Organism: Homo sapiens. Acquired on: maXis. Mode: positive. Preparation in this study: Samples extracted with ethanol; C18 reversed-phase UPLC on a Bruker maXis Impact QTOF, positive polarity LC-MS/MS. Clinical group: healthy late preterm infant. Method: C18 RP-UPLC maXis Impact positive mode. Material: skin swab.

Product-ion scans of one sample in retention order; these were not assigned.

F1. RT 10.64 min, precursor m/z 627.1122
174.0700;5% 203.0947;6% 233.1114;5% 342.2191;5% 389.2518;6% 393.9763;4% 542.0142;7% 623.0381;11% 624.0389;100% 625.0419;15%

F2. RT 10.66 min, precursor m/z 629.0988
174.0695;2% 249.0644;1% 286.8787;2% 380.2445;2% 390.2670;2% 447.3008;2% 467.3087;2% 505.3366;2% 563.3833;2% 629.0967;100%

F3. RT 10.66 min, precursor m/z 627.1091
203.0940;6% 389.2485;7% 447.2953;6% 505.3382;5% 540.0130;6% 542.0111;7% 623.0348;11% 624.0383;100% 624.3865;5% 625.0428;11%

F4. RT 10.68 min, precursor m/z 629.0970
157.1243;2% 261.1385;2% 290.1604;2% 380.2423;1% 389.2482;3% 496.3358;2% 505.3369;2% 563.3788;2% 621.4291;2% 629.0974;100%

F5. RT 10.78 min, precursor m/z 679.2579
270.8715;4% 288.8822;7% 337.1061;42% 338.1133;10% 365.1388;100% 366.1419;23% 367.1435;4% 677.4125;8%

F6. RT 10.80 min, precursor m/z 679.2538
288.8785;10% 337.1057;36% 338.1063;5% 365.1373;100% 366.1410;15% 677.4051;9%

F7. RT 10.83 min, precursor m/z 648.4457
157.1015;2% 186.1298;3% 337.1082;38% 338.1138;6% 409.2734;2% 438.2968;2% 438.7942;2% 447.2925;6% 621.4272;3% 648.4453;100%

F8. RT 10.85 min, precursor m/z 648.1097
117.0906;2% 175.1341;2% 203.0931;3% 337.1057;30% 338.1069;3% 438.2912;2% 447.2888;3% 496.3310;2% 621.4203;4% 648.1100;100%

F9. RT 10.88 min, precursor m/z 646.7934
203.0900;22% 232.1126;21% 337.1079;100% 389.2528;36% 438.2838;28% 447.2934;35% 496.3297;24% 505.3338;26% 563.3779;35% 621.4282;35%

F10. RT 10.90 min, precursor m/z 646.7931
117.0923;49% 203.0949;62% 337.1053;100% 380.2469;36% 389.2547;66% 409.7660;37% 447.2976;61% 496.3310;47% 505.3377;52% 621.4143;55%

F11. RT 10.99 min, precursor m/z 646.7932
174.0737;17% 337.1067;100% 371.2386;14% 409.2679;28% 438.2871;29% 447.3002;16% 496.3412;18% 554.3694;14% 563.3807;17% 621.4246;15%

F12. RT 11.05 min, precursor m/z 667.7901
409.2744;7% 666.2126;6% 667.7916;100%

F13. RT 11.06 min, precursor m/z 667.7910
342.2196;3% 380.2468;3% 389.2477;3% 438.7919;3% 467.3129;3% 496.3324;3% 505.3417;4% 563.3795;3% 621.4166;3% 667.7931;100%

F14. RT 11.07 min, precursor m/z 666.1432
174.0720;67% 389.2496;60% 409.2751;79% 438.2942;100% 467.3048;50% 496.3303;56% 505.3340;65% 563.3705;67% 621.4254;61% 663.4803;80%

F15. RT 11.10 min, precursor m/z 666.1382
351.2275;51% 371.2458;60% 389.2548;54% 438.2858;100% 438.7847;43% 447.2933;57% 467.3146;85% 467.8123;81% 505.3410;100% 525.3571;45%

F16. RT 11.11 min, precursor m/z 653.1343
81.0329;4% 108.0836;7% 117.0909;11% 137.1078;10% 157.1238;5% 166.1320;5% 175.1318;7% 215.1430;4% 337.1057;100% 338.1093;23%

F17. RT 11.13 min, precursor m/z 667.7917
389.2477;2% 409.2668;2% 438.2874;4% 447.2955;4% 467.3109;2% 496.3365;3% 505.3361;3% 563.3776;2% 621.4172;4% 667.7922;100%

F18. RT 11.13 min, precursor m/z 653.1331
87.0456;5% 108.0867;11% 117.0902;7% 166.1276;6% 175.1328;13% 233.1751;5% 337.1065;100% 338.1103;13% 389.2532;7% 447.3007;7%

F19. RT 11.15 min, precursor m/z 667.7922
117.0907;3% 351.2251;2% 380.2452;3% 409.2674;4% 438.2916;3% 447.2918;3% 467.3127;5% 505.3350;2% 563.3660;3% 667.7912;100%

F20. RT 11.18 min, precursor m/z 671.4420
286.8859;8% 288.8802;3% 667.4553;8% 667.7906;69% 668.1255;100% 668.3758;4% 668.4629;65% 668.7946;18% 669.1285;10% 669.4321;4%

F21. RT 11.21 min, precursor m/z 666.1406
117.0901;66% 175.1334;84% 232.1124;54% 261.1373;61% 380.2476;100% 389.2479;63% 409.2705;94% 438.2892;72% 496.3357;79% 505.3406;68%

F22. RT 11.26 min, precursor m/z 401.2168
115.9634;6% 117.9600;6% 133.9749;7% 324.6501;7% 352.6820;15% 353.1826;8% 353.6759;9% 354.1806;7% 399.3108;100%

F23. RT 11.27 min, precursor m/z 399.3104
116.9706;5% 133.9732;7% 247.9365;8% 264.1029;9% 271.1128;6% 352.6812;26% 399.3096;100%

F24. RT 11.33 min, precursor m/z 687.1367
337.1088;8% 389.2515;5% 409.7671;4% 447.2824;4% 525.3535;4% 621.4232;5% 679.4685;4% 687.1379;100%

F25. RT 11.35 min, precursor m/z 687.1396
233.1756;3% 337.1078;5% 389.2522;4% 409.2654;4% 438.2940;6% 467.3098;4% 525.8651;4% 554.3718;4% 621.4263;5% 687.1385;100%

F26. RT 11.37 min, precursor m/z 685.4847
117.0910;85% 389.2505;96% 438.2824;92% 447.2985;83% 467.3099;100% 496.8368;72% 505.3441;70% 554.8837;76% 563.3834;78% 621.4186;96%

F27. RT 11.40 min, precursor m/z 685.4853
380.2445;88% 389.2556;53% 409.2713;78% 438.2918;100% 447.2922;63% 467.3124;83% 467.8073;63% 496.3332;64% 505.3351;82% 679.4661;65%

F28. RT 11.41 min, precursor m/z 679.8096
337.1052;53% 338.1085;16% 365.1381;100% 366.1429;16% 409.2673;24% 438.2874;13% 438.7980;12% 467.3087;17% 525.8557;12% 677.4101;13%

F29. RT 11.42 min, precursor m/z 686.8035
117.0918;3% 389.2505;4% 409.2671;5% 438.2869;4% 447.2925;5% 467.3134;4% 505.3380;4% 621.4227;4% 679.4589;3% 686.8018;100%

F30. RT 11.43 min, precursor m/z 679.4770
337.1069;46% 365.1373;100% 366.1392;15% 380.2483;12% 438.2851;11% 447.2958;15% 467.3111;14% 496.3327;11% 505.3381;12% 677.4081;18%

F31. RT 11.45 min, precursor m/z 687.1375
380.2464;3% 409.2619;4% 438.2892;4% 438.7886;4% 447.2945;4% 467.3130;4% 496.3293;4% 505.3420;5% 563.3791;3% 687.1379;100%

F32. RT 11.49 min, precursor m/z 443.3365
259.0347;5% 389.1678;7% 399.2300;4% 443.3353;100%

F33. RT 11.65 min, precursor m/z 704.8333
186.1241;7% 291.2225;7% 365.1363;100% 366.1411;21% 409.2707;8% 467.8144;9% 496.3259;16%

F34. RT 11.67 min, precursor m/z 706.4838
365.1393;34% 366.1381;9% 438.2906;6% 467.3181;4% 496.3358;4% 505.3371;5% 525.3464;4% 621.4263;4% 679.4649;4% 706.4843;100%

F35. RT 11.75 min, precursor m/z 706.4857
365.1345;13% 366.1378;4% 380.2480;3% 409.2709;3% 447.2905;3% 467.3108;3% 496.3376;3% 563.3758;2% 679.4553;3% 706.4847;100%

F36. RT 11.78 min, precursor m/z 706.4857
365.1366;13% 366.1421;3% 409.2658;4% 438.2896;4% 447.2961;3% 467.3101;4% 496.3279;4% 525.3487;3% 679.4624;4% 706.4847;100%

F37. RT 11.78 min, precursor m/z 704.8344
365.1359;100% 380.2459;19% 389.2525;25% 409.2650;17% 438.2876;25% 438.7886;17% 447.2954;21% 467.3055;19% 563.3817;19% 679.4611;24%

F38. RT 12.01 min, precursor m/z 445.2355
443.3359;100% 445.2404;23%

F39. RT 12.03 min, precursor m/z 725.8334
505.3475;5% 725.8309;100%

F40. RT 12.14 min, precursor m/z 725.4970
117.0943;2% 337.1041;2% 438.2834;2% 447.3001;2% 467.3278;2% 496.8352;2% 525.3524;2% 725.4961;100%

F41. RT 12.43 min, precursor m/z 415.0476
105.0336;29% 149.0595;100% 150.0648;8% 150.9848;11% 168.9926;4% 195.0103;10% 212.9847;15% 238.9988;23% 265.0162;8% 283.0256;24%
